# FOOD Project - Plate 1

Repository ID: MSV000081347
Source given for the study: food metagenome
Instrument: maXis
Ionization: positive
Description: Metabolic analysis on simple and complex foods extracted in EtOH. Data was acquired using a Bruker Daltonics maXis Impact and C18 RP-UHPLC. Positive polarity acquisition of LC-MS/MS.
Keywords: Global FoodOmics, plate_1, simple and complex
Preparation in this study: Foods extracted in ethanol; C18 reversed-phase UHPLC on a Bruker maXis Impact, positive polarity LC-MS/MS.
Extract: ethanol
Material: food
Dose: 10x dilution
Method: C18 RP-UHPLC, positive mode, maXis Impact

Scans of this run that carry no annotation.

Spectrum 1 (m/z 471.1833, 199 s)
     peak_mz    Abundance
     127.039            3
     177.055            4
     177.127            2
     325.126            3
     341.091            3
     367.134            8
     385.146          100
     386.152           18
     387.149            3
     471.184           34

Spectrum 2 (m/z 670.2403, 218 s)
     peak_mz    Abundance
     161.060           68
     203.052          100
     375.180           34
     425.196           98
     426.203           21
     471.201           58
     493.183           30
     543.190           30
     587.181           41
     629.258           21

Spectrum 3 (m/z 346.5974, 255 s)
     peak_mz    Abundance
      98.975           14
     143.000           12
     153.018          100
     154.021            9
     161.059           54
     203.026           16
     219.016           15
     237.028           19
     287.092           77
     288.097           18

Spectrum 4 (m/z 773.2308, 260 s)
     peak_mz    Abundance
     145.027            4
     163.039          100
     164.042           11
     177.057            3
     229.084            5
     273.079            6
     291.088           14
     303.088            9
     309.097           37
     310.101            7

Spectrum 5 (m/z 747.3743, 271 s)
     peak_mz    Abundance
     177.055            4
     368.675            3
     383.677          100
     384.178           38
     384.678           13
     722.379            4
     723.396            3
     732.374            6
     736.348            4
     747.383           14

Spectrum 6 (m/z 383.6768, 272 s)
     peak_mz    Abundance
     107.048            6
     313.137            9
     360.670           10
     368.671           19
     369.172            9
     369.678            8
     374.672           42
     375.174           12
     375.672            7
     383.677          100

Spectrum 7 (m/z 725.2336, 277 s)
     peak_mz    Abundance
     163.040            3
     177.055           16
     389.086            5
     404.109            7
     419.134          100
     420.139           25
     502.231            4
     587.321            5
     615.316            8
     700.401            6

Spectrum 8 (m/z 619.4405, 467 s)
     peak_mz    Abundance
     393.969            8
     413.975            6
     415.972            5
     455.988            7
     475.993           10
     477.992           19
     540.005           58
     541.012            5
     558.017           16
     619.441          100

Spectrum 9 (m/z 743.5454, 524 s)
     peak_mz    Abundance
     184.074            7
     195.002            6
     263.239            9
     265.254            8
     551.504            6
     599.503           31
     600.507           14
     601.518          100
     602.524           43
     603.530           10

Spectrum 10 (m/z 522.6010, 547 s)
     peak_mz    Abundance
     381.328           12
     522.598          100

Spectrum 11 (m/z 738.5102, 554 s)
     peak_mz    Abundance
     120.966            6
     164.007           11
     265.249            5
     575.501            7
     597.478            7
     599.502            7
     601.519          100
     602.522           16
     695.463            6
     738.502            8

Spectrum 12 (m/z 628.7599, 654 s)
     peak_mz    Abundance
     438.290            6
     505.317            5
     621.423            5
     628.764          100
